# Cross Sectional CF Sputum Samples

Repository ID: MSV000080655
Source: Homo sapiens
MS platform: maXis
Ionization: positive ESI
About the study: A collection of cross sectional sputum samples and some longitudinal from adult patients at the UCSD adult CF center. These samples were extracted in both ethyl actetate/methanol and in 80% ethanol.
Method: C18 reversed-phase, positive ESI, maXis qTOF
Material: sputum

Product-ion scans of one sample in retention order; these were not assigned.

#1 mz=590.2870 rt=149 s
{"peaks": [[155.0540, 100], [127.0562, 83], [244.1129, 58], [590.2852, 39], [129.0723, 24], [561.7770, 21], [245.1134, 20], [243.1275, 18], [366.6783, 18], [508.2470, 17], [127.0790, 16], [396.6756, 16], [568.7100, 16], [562.7826, 16], [514.2568, 15], [152.0309, 15], [254.0934, 15], [269.1469, 15], [128.0597, 14], [372.2164, 14], [318.9939, 14], [466.7210, 13], [412.1668, 13], [551.7385, 13], [226.1006, 13], [462.2437, 13], [465.2276, 13], [478.1846, 13], [530.7241, 13], [342.1527, 12], [422.1593, 12], [432.7345, 12], [513.2481, 12], [582.7909, 12], [513.7565, 12], [562.2761, 12]]}

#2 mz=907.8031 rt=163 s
{"peaks": [[907.8017, 100], [244.1090, 71], [126.0220, 44], [762.9055, 37], [905.5045, 36], [147.0472, 35], [283.1667, 31], [216.0794, 28], [661.7937, 27], [905.9188, 26], [599.3029, 25], [842.4454, 25], [903.2462, 25], [600.3321, 24], [835.0417, 24], [597.9769, 24], [534.9550, 24], [665.3630, 23], [347.6909, 23], [379.7164, 23], [599.7986, 22], [763.3904, 22], [904.6815, 22], [458.2456, 21], [644.7675, 21], [209.0666, 21], [457.7582, 21], [844.9399, 21], [458.7328, 20], [500.1957, 20], [530.8019, 20], [449.2405, 20], [486.2870, 20], [581.7595, 20], [831.4609, 20], [847.0850, 20]]}

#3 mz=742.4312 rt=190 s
{"peaks": [[310.1984, 100], [524.3015, 58], [528.3314, 55], [211.1230, 55], [425.2321, 51], [312.1413, 42], [183.1246, 30], [244.1093, 26], [423.2878, 22], [311.2038, 19], [426.2294, 18], [282.2001, 17], [212.1271, 16], [525.3016, 15], [529.3319, 15], [637.3925, 14], [638.3802, 12], [397.2326, 12], [185.1410, 12], [213.1440, 12], [258.0907, 11], [389.1727, 11], [310.2603, 11], [198.1003, 11], [318.1807, 11], [219.1182, 10], [187.0832, 10], [245.1097, 10], [136.0479, 9], [526.3203, 9], [147.0503, 9], [497.3058, 9], [379.2145, 9], [215.0774, 9], [724.4144, 8], [407.2174, 8]]}

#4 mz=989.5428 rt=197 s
{"peaks": [[729.3878, 100], [989.5480, 59], [730.3901, 53], [535.2847, 25], [732.4091, 10], [536.2774, 9], [632.3425, 9], [421.2692, 9], [731.3824, 8], [986.4199, 8], [281.0876, 8], [400.2271, 7], [366.1303, 7], [188.0943, 7], [529.2595, 7], [196.0907, 7], [341.1715, 7], [569.6821, 7], [375.1797, 7], [730.2947, 7], [166.0629, 7], [245.0576, 7], [959.0289, 7], [178.0289, 6], [599.2657, 6], [832.8428, 6], [680.1973, 6], [229.1529, 6], [367.1466, 6], [407.2495, 6], [537.2916, 6], [563.2049, 6], [642.1149, 6], [730.5112, 6], [899.3429, 6], [415.2317, 6]]}

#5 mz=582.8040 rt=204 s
{"peaks": [[215.1185, 100], [205.0748, 25], [258.1270, 25], [120.0473, 20], [304.1517, 19], [371.2211, 18], [473.2260, 15], [343.2227, 15], [292.1483, 13], [389.2060, 13], [206.0933, 12], [279.1199, 12], [226.1009, 11], [259.1260, 10], [116.0368, 10], [431.2166, 9], [173.1039, 9], [415.2198, 9], [512.2765, 9], [201.0972, 9], [280.1141, 9], [438.2324, 9], [454.2603, 8], [235.0856, 8], [133.0563, 8], [401.1837, 8], [143.0885, 8], [195.0904, 8], [215.1505, 8], [570.2814, 8], [287.1290, 8], [377.1727, 8], [221.1138, 7], [376.1707, 7], [459.2866, 7], [400.1851, 7]]}

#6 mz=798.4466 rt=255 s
{"peaks": [[229.1351, 100], [486.2277, 31], [373.1513, 26], [230.1367, 22], [169.1076, 17], [683.3413, 14], [650.3465, 13], [328.2889, 11], [253.1182, 10], [397.1944, 10], [630.8057, 9], [404.9299, 9], [157.0316, 9], [682.5012, 9], [507.0734, 9], [515.2940, 9], [223.1523, 8], [458.2302, 8], [615.7927, 8], [538.2567, 8], [186.0331, 8], [237.1212, 8], [355.6803, 8], [477.2893, 8], [619.3051, 8], [223.0365, 8], [316.1216, 8], [374.1449, 8], [177.0513, 8], [464.7088, 8], [487.2325, 8], [86.0557, 7], [233.1731, 7], [652.3613, 7], [694.3359, 7], [424.7159, 7]]}

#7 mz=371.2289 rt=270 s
{"peaks": [[371.2290, 100], [166.0347, 15], [228.9724, 14], [331.1625, 12], [213.0878, 11], [176.9799, 11], [205.1154, 11], [249.0168, 11], [230.0778, 11], [201.0215, 10], [183.0109, 10], [135.0443, 10], [153.0286, 10], [329.1840, 10], [163.0837, 9], [185.1014, 9], [249.1360, 9], [270.9970, 9], [334.1903, 8], [356.2092, 8], [270.1337, 8], [107.0342, 7], [207.0677, 7], [315.1741, 7], [209.1356, 7], [349.2199, 6], [159.1241, 6], [339.1659, 6]]}

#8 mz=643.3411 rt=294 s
{"peaks": [[333.1548, 100], [419.2313, 26], [334.1664, 14], [357.1592, 12], [337.0916, 11], [282.2656, 11], [436.2029, 10], [244.1249, 10], [390.9395, 10], [581.2515, 10], [142.0677, 10], [526.4051, 10], [282.1219, 9], [317.1609, 9], [195.0370, 9], [214.1364, 9], [239.8169, 9], [243.1226, 9], [288.2794, 9], [479.0370, 9], [145.0360, 9], [225.0990, 9], [269.2523, 9], [297.2254, 9], [324.0130, 9], [334.0704, 9], [378.2651, 9], [244.2485, 8], [467.3096, 8], [193.0623, 8], [277.9301, 8], [323.1190, 8], [356.1359, 8], [475.2028, 8], [557.2201, 8], [564.3049, 8]]}

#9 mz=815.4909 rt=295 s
{"peaks": [[419.2287, 100], [420.2347, 63], [184.0509, 38], [274.0822, 17], [485.3124, 14], [180.0855, 14], [439.2181, 13], [86.0594, 13], [437.1998, 12], [362.8851, 12], [440.2186, 12], [479.7290, 11], [687.2980, 11], [695.0539, 11], [490.7467, 11], [159.0639, 11], [421.2304, 11], [126.0242, 10], [338.1853, 10], [475.1853, 10], [558.9811, 10], [301.8808, 10], [391.4231, 10], [317.0015, 10], [333.1408, 10], [507.1898, 10], [267.9814, 10], [490.2096, 10], [503.9581, 10], [477.2112, 9], [603.3655, 9], [798.0579, 9], [136.0443, 9], [363.1427, 9], [488.0025, 9], [207.9670, 9]]}

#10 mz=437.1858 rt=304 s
{"peaks": [[437.1859, 100], [303.1107, 7], [322.1511, 2], [133.0781, 2], [143.0600, 2], [94.9625, 2], [108.0567, 2], [121.0691, 2], [304.1125, 2], [124.9128, 2], [155.0631, 2], [377.1523, 2], [215.0975, 2], [199.7999, 2], [373.4163, 2], [119.0569, 2], [297.2218, 2], [159.0488, 2], [129.0399, 2], [301.1407, 2], [276.1431, 2], [225.0035, 2], [385.7641, 2], [120.0547, 2], [136.0629, 2], [177.0646, 2], [243.0822, 2], [259.0709, 2], [417.2394, 2], [169.0199, 1], [181.0634, 1], [261.1293, 1], [162.0240, 1], [260.0697, 1], [284.8835, 1], [420.0134, 1]]}

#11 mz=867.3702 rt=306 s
{"peaks": [[453.1599, 100], [454.1628, 27], [455.1590, 13], [437.1831, 5], [490.2857, 5]]}

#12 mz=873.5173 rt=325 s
{"peaks": [[595.3282, 100], [596.3308, 61], [353.1474, 43], [542.3149, 38], [311.1118, 32], [597.3271, 28], [104.0720, 19], [484.2288, 18], [312.1188, 17], [184.0484, 15], [324.2684, 14], [462.2050, 12], [110.0443, 12], [335.1453, 12], [594.2417, 12], [302.2964, 12], [830.4548, 12], [313.1522, 11], [323.0008, 11], [301.1826, 11], [591.1709, 11], [593.2443, 11], [593.3114, 11], [159.0613, 10], [528.2125, 10], [594.3992, 10], [260.2561, 10], [86.0557, 10], [282.1618, 10], [522.2714, 10], [528.7746, 10], [598.3269, 10], [613.3262, 10], [185.9923, 10], [567.3167, 10], [824.3792, 10]]}

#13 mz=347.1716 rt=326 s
{"peaks": [[347.1709, 100], [291.1041, 49], [134.0641, 14], [210.9482, 13], [247.7886, 13], [292.1031, 12], [159.0838, 11], [207.1107, 11], [212.1048, 11], [66.8902, 11], [163.0863, 11], [299.1067, 10], [132.0000, 10], [146.9870, 10], [273.0959, 10], [109.0662, 9], [190.1013, 8], [246.1202, 8], [108.9811, 7], [237.0540, 7], [106.0019, 6], [295.7843, 6], [317.3168, 6]]}

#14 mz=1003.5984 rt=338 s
{"peaks": [[480.3017, 100], [522.3513, 34], [339.2768, 27], [518.3159, 19], [462.2883, 19], [481.3092, 18], [524.2742, 14], [523.3506, 10], [184.0518, 10], [463.2999, 10], [496.3344, 9], [568.2606, 7], [525.2925, 6], [482.3072, 6], [520.3177, 6], [459.2425, 5], [502.2823, 5], [419.2461, 5], [420.2461, 5], [566.5837, 5], [569.2625, 5], [519.3187, 4], [240.0881, 4], [672.1545, 4], [185.0691, 4]]}

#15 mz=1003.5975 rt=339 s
{"peaks": [[480.2991, 100], [522.3483, 92], [339.2796, 55], [523.3536, 47], [568.2627, 41], [518.3096, 40], [462.2899, 37], [184.0505, 31], [481.3055, 27], [104.0748, 25], [519.3134, 22], [481.2218, 17], [498.3422, 17], [419.2393, 16], [526.2959, 14], [545.3461, 14], [216.0417, 14], [460.2680, 13], [485.2576, 13], [496.3240, 13], [569.2678, 13], [459.2469, 13], [524.2836, 13], [284.2801, 12], [677.4839, 12], [337.0860, 12], [524.3572, 12], [534.2704, 12], [461.2871, 12], [265.2247, 11], [463.2859, 11], [523.4521, 11], [522.4670, 11], [523.2493, 11], [260.1410, 10], [526.3597, 10]]}

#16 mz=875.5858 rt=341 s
{"peaks": [[438.2906, 100], [485.2527, 29], [518.3118, 23], [544.3311, 23], [266.2627, 21], [439.2929, 20], [104.0744, 15], [421.2777, 14], [545.3331, 14], [184.0497, 13], [504.3351, 12], [519.3226, 12], [546.2850, 10], [522.3425, 10], [547.2865, 9], [198.0306, 9], [420.2750, 9], [176.1215, 9], [605.3256, 9], [284.2769, 8], [154.9854, 8], [146.9581, 8], [339.2738, 8], [232.0999, 7], [267.2706, 7], [550.4694, 7], [568.3311, 7], [532.3347, 7], [445.2492, 7], [395.0186, 7], [341.3003, 7], [461.2382, 7], [390.6764, 6], [560.3077, 6], [537.2798, 6], [476.2740, 6]]}

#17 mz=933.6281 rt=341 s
{"peaks": [[496.3318, 100], [544.3355, 45], [545.3296, 43], [104.0724, 28], [523.3505, 17], [504.3408, 15], [498.3714, 15], [184.0497, 14], [498.3352, 14], [486.2747, 12], [346.8391, 12], [522.3397, 11], [371.8971, 10], [496.2364, 10], [541.1713, 10], [616.4643, 10], [340.2837, 10], [485.2537, 10], [549.5229, 10], [525.2839, 10], [475.9660, 9], [546.3453, 9], [313.2326, 9], [478.3196, 9], [503.4141, 9], [507.1230, 9], [573.2039, 9], [260.0320, 9], [370.8933, 9], [522.3567, 9], [377.2220, 9], [393.1440, 9], [406.1914, 9], [86.0613, 9], [495.0768, 9], [369.1304, 8]]}

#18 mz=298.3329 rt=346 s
{"peaks": [[298.3305, 100], [186.1989, 40], [158.1615, 26], [125.0262, 6], [96.9769, 6], [105.0398, 6], [115.0139, 6], [191.2433, 6], [215.1151, 5], [146.8954, 5], [226.1496, 5], [93.0325, 5], [107.0240, 5], [169.0432, 5], [187.2007, 5], [97.0278, 5], [156.1491, 5], [249.1015, 4], [238.1603, 4], [126.9546, 4], [63.9081, 4], [280.2883, 4], [55.0484, 4], [167.0148, 4], [167.0380, 4], [184.0561, 4], [206.2103, 4], [148.8781, 3], [158.0699, 3], [200.8158, 3], [242.2646, 3], [156.0640, 3], [118.8889, 3], [184.1883, 3], [214.1859, 3], [296.2288, 3]]}

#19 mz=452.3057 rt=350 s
{"peaks": [[280.2846, 100], [298.2961, 39], [281.2900, 27], [299.3046, 17], [450.2863, 16], [154.9866, 15], [102.8825, 11], [123.1126, 11], [210.0741, 11], [155.0101, 10], [232.0938, 10], [221.0901, 10], [95.0536, 9], [98.9511, 9], [337.0823, 9], [141.0386, 9], [134.9738, 9], [244.1280, 9], [247.0849, 9], [113.0434, 9], [174.0667, 8], [267.1815, 8], [226.2370, 8], [246.9724, 8], [379.2711, 8], [298.3542, 7], [81.0301, 7], [83.0458, 7], [119.0538, 7], [203.9781, 7], [360.2505, 7], [87.0048, 7], [123.0861, 7], [223.0812, 7], [282.2890, 7], [299.1445, 7]]}

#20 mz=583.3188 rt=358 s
{"peaks": [[301.1256, 100], [302.1298, 59], [154.9852, 38], [305.1599, 29], [123.0860, 28], [341.2944, 24], [242.2757, 20], [308.3082, 17], [98.9492, 17], [109.0700, 16], [342.2950, 16], [303.1289, 15], [184.0613, 14], [303.2154, 14], [207.9210, 14], [159.2043, 13], [247.1242, 13], [177.0989, 13], [243.2743, 13], [182.1216, 13], [317.0491, 12], [354.2868, 12], [147.0881, 12], [148.9921, 12], [354.1446, 12], [182.1726, 12], [325.1804, 12], [277.1251, 11], [429.3133, 11], [342.2260, 11], [104.0860, 11], [124.0143, 11], [268.2515, 11], [343.2971, 11], [104.0698, 11], [411.2953, 11]]}

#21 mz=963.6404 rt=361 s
{"peaks": [[482.3166, 100], [483.3188, 25], [341.2912, 23], [464.3027, 17], [342.2964, 10], [465.3094, 5]]}

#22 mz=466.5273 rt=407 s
{"peaks": [[466.5273, 100], [242.2671, 3], [183.0190, 3], [89.0254, 2], [153.1639, 2], [339.2731, 2], [270.2993, 2], [77.9923, 2], [177.0920, 2], [239.1461, 2], [149.0043, 1], [244.2708, 1], [300.2629, 1], [123.0154, 1], [283.0041, 1], [369.2982, 1], [97.0670, 1], [452.3301, 1], [163.0456, 1], [207.0448, 1], [208.1190, 1], [334.2120, 1], [368.1682, 1], [409.2700, 1], [151.0720, 1], [460.1773, 1], [117.0316, 1], [319.2886, 1], [240.2468, 1], [290.1931, 1], [164.0780, 1], [214.2300, 1], [229.1740, 1], [320.1026, 1], [161.0057, 1], [167.0688, 1]]}

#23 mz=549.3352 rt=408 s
{"peaks": [[549.3345, 100], [437.2084, 35], [489.3129, 27], [377.1809, 26], [225.0560, 21], [378.1862, 13], [265.0521, 13], [490.3103, 11], [438.2088, 10], [235.1144, 8], [258.1321, 8], [217.1008, 8], [179.0495, 7], [546.3691, 7], [226.0604, 7], [161.0331, 7], [276.1491, 6], [392.2342, 6], [208.0441, 6], [236.1124, 5], [434.2769, 5], [322.1504, 5], [107.0528, 5], [336.1637, 5], [472.3685, 5], [162.0370, 4], [184.0518, 4], [374.3678, 4], [277.1470, 4], [307.0983, 4], [379.2267, 4], [266.0590, 4], [375.3738, 4], [434.2397, 4], [359.1633, 4], [305.1206, 3]]}

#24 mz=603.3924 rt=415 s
{"peaks": [[543.3718, 100], [603.3921, 95], [521.3851, 47], [544.3784, 41], [409.2624, 37], [325.2012, 32], [223.1212, 28], [545.3853, 26], [269.1331, 25], [387.2473, 20], [431.2397, 18], [305.1361, 17], [274.1268, 17], [354.2100, 15], [313.1446, 15], [224.1303, 15], [251.0747, 14], [247.1140, 13], [381.2714, 13], [234.0929, 13], [252.1104, 13], [410.2621, 13], [241.0976, 12], [151.0428, 12], [523.3978, 12], [177.0647, 11], [323.1412, 11], [326.2035, 11], [487.3018, 11], [407.2618, 11], [522.3984, 11], [353.2053, 10], [270.1213, 10], [292.1382, 10], [323.2012, 10], [430.2147, 10]]}

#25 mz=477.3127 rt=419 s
{"peaks": [[477.3150, 100], [309.2660, 75], [365.1805, 55], [364.1697, 26], [364.1965, 26], [310.2663, 23], [475.2948, 22], [251.0341, 21], [228.2104, 21], [366.1881, 20], [367.1663, 19], [363.1682, 18], [475.4304, 18], [242.2665, 17], [475.7886, 17], [475.3848, 16], [81.0302, 15], [119.0518, 15], [140.0526, 15], [280.2987, 14], [228.2562, 14], [128.0302, 14], [133.0531, 14], [140.0793, 14], [167.0511, 14], [169.0564, 13], [252.0349, 13], [423.4762, 13], [253.1187, 13], [367.7646, 13], [456.1314, 13], [171.0502, 12], [366.2869, 12], [98.0256, 12], [131.0560, 12], [147.0533, 12]]}

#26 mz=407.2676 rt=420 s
{"peaks": [[295.1342, 100], [196.0924, 35], [183.0038, 31], [119.0521, 19], [197.0975, 17], [213.0616, 13], [129.0401, 11], [145.0913, 11], [180.1578, 11], [178.0982, 11], [284.1562, 11], [114.8435, 10], [136.0418, 10], [99.8931, 10], [121.0321, 9], [231.1469, 9], [132.0542, 9], [241.1769, 9], [268.2422, 9], [177.0675, 9], [241.7546, 9], [295.1959, 9], [316.1141, 8], [110.9915, 8], [219.1848, 8], [404.3907, 8], [335.2128, 8], [124.0787, 7], [173.8702, 7], [109.0497, 7], [124.9663, 7], [223.1111, 7], [264.0518, 7], [209.9706, 7], [214.1367, 7], [234.1278, 7]]}

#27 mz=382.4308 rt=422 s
{"peaks": [[382.4319, 100], [158.1626, 15], [109.0669, 6], [324.3101, 4], [179.1238, 4], [170.1671, 4], [95.0498, 4], [121.0693, 4], [150.0792, 4], [177.0780, 3], [242.2781, 3], [105.0337, 3], [180.0777, 3], [380.3058, 3], [224.1219, 3], [242.2524, 3], [336.3638, 3], [93.0192, 3], [57.9249, 3], [107.0570, 3], [151.1137, 3], [340.2104, 3], [172.0867, 3], [209.0582, 3], [290.2001, 3], [196.1383, 3], [261.2421, 3], [133.0576, 3], [227.0932, 3], [357.1595, 3], [369.7037, 3], [123.0862, 3], [130.1276, 2], [322.2585, 2], [311.8023, 2], [340.3241, 2]]}

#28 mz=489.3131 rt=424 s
{"peaks": [[489.3119, 100], [377.1830, 54], [378.1860, 14], [265.0528, 13], [379.1917, 4], [487.3896, 4], [197.0748, 4], [180.0482, 3], [181.0608, 3], [227.0673, 3], [165.0673, 2], [267.0686, 2]]}

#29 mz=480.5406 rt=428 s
{"peaks": [[480.5377, 100], [256.2460, 23], [225.0560, 17], [254.2654, 11], [478.5280, 10], [228.2131, 10], [478.3253, 9], [226.2380, 8], [382.2816, 8], [179.0508, 8], [151.0466, 8], [257.2509, 7], [464.5109, 7], [207.0450, 6], [154.9854, 5], [97.0823, 5], [85.0617, 5], [105.0349, 5], [214.2355, 5], [250.2892, 5], [282.2976, 5], [95.0455, 5], [270.3184, 5], [91.0180, 5], [240.2580, 5], [225.1447, 5], [177.0277, 5], [328.3613, 5], [97.0640, 5], [98.0689, 5], [159.0540, 5], [189.0364, 5], [371.2342, 4], [198.1678, 4], [466.4988, 4], [258.2659, 4]]}

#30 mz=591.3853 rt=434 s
{"peaks": [[591.3843, 100], [479.2543, 24], [480.2578, 11], [367.1250, 5], [182.0252, 4], [461.2401, 4], [349.1156, 3], [254.0533, 3], [478.2713, 2], [588.5341, 2], [255.0595, 2], [209.0587, 2], [191.0510, 2], [279.0683, 2], [309.1992, 2], [423.1949, 2], [327.3236, 2], [589.3630, 2], [235.1113, 2], [535.3198, 2], [207.0536, 2], [350.1109, 2], [462.2393, 2], [589.5531, 1], [235.0409, 1], [134.0342, 1], [519.3035, 1], [165.0218, 1], [181.0348, 1], [441.3250, 1], [94.0366, 1], [219.0438, 1], [208.0488, 1], [443.3277, 1], [154.0363, 1], [180.0502, 1]]}

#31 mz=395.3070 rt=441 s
{"peaks": [[149.9994, 100], [148.9965, 68], [151.0041, 55], [134.0647, 30], [96.9967, 16], [142.0956, 12], [119.0519, 12], [125.0287, 11], [178.0718, 11], [135.0654, 11], [199.1517, 11], [171.0374, 11], [153.8836, 11], [107.0160, 11], [268.1546, 10], [201.1291, 9], [229.2227, 9], [312.3120, 9], [51.0771, 9], [148.9319, 9], [189.1133, 9], [191.1145, 9], [261.2714, 9], [268.2849, 9], [120.9973, 9], [379.3533, 9], [152.0099, 9], [163.1222, 9], [279.1850, 8], [296.3219, 8], [393.3931, 8], [137.1066, 8], [142.0559, 8], [170.0351, 8], [153.0330, 8], [135.0885, 7]]}

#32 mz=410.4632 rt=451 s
{"peaks": [[410.4637, 100], [109.0681, 6], [301.1302, 4], [214.2304, 4], [242.2692, 4], [351.2744, 3], [82.0792, 3], [186.1985, 2], [95.0568, 2], [196.0717, 2], [272.1017, 2], [187.2030, 2], [363.3406, 2], [167.0486, 2], [107.0509, 2], [145.0699, 2], [144.8951, 2], [312.1328, 2], [319.1437, 2], [159.0968, 2], [246.0676, 2], [373.3276, 2], [218.1207, 2], [331.9959, 2], [363.7310, 2], [193.9893, 2], [364.3720, 2], [138.0722, 2], [111.0838, 2], [122.0604, 2], [213.0676, 2], [351.1887, 2], [123.0841, 2], [170.9775, 2], [272.1673, 2], [211.1420, 2]]}

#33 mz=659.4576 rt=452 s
{"peaks": [[659.4579, 100], [599.4344, 27], [547.3289, 15], [577.4566, 11], [465.3270, 9], [466.3240, 9], [333.1283, 8], [601.4349, 7], [600.4393, 6], [381.2631, 6], [463.2747, 6], [269.1320, 6], [223.1233, 6], [353.1947, 6], [487.3106, 6], [436.2059, 5], [548.3268, 5], [357.2406, 5], [578.4549, 5], [251.1161, 5], [334.1170, 5], [225.0576, 4], [335.1888, 4], [307.1889, 4], [417.2577, 4], [243.0698, 4], [435.2069, 4], [196.0769, 4], [386.2235, 4], [443.3180, 4], [354.2027, 4], [113.0983, 3], [253.0519, 3], [280.1019, 3], [477.3127, 3], [159.0865, 3]]}

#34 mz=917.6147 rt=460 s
{"peaks": [[471.2299, 100], [527.2986, 99], [415.1660, 97], [581.2334, 51], [416.1717, 40], [675.3450, 38], [528.3041, 37], [637.2981, 32], [619.2888, 31], [693.3633, 27], [472.2347, 22], [638.2974, 22], [787.4825, 21], [583.3597, 21], [259.1541, 18], [749.4286, 18], [731.4218, 17], [582.2374, 17], [260.1545, 17], [563.2231, 16], [473.2351, 15], [694.3696, 14], [620.2922, 13], [732.4168, 13], [676.3602, 12], [639.4302, 11], [267.1094, 11], [733.3898, 11], [321.1262, 10], [677.3620, 9], [378.2271, 9], [513.5412, 8], [529.3071, 8], [696.3503, 8], [849.5358, 8], [333.3301, 8]]}

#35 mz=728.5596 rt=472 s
{"peaks": [[184.0500, 100], [364.2521, 25], [337.2587, 25], [339.2818, 22], [307.2848, 18], [390.2560, 18], [283.8484, 15], [337.0924, 15], [391.7349, 14], [157.0720, 14], [340.2822, 14], [223.1055, 14], [484.7201, 13], [589.5547, 13], [85.0644, 13], [123.0878, 13], [137.0647, 13], [234.1037, 12], [161.2055, 12], [309.1685, 12], [587.5542, 12], [237.1984, 12], [269.2040, 12], [294.2960, 12], [466.7909, 12], [477.3341, 12], [501.7172, 12], [728.5572, 12], [280.2690, 12], [249.1461, 11], [287.2515, 11], [496.9240, 11], [567.3942, 11], [365.2964, 11], [185.0532, 11], [227.1505, 11]]}

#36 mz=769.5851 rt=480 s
{"peaks": [[184.0498, 100], [486.9501, 11], [143.0508, 10], [694.3060, 10], [96.1193, 10], [669.9359, 10], [136.0539, 9], [84.0056, 9], [110.0342, 9], [124.9797, 9], [178.0266, 9], [276.1140, 9], [710.5067, 9], [581.3531, 8], [582.8160, 8], [156.9647, 8], [338.0946, 8], [172.0242, 8], [438.8733, 8], [185.0558, 8], [280.1624, 8], [641.9501, 8], [397.2270, 7], [427.2485, 7], [159.0492, 7], [183.0866, 7], [709.9664, 7], [250.1448, 7], [435.2326, 7], [299.1278, 7], [503.3078, 7], [607.4069, 7], [628.5125, 7], [703.0286, 7], [202.0747, 6], [393.2509, 6]]}
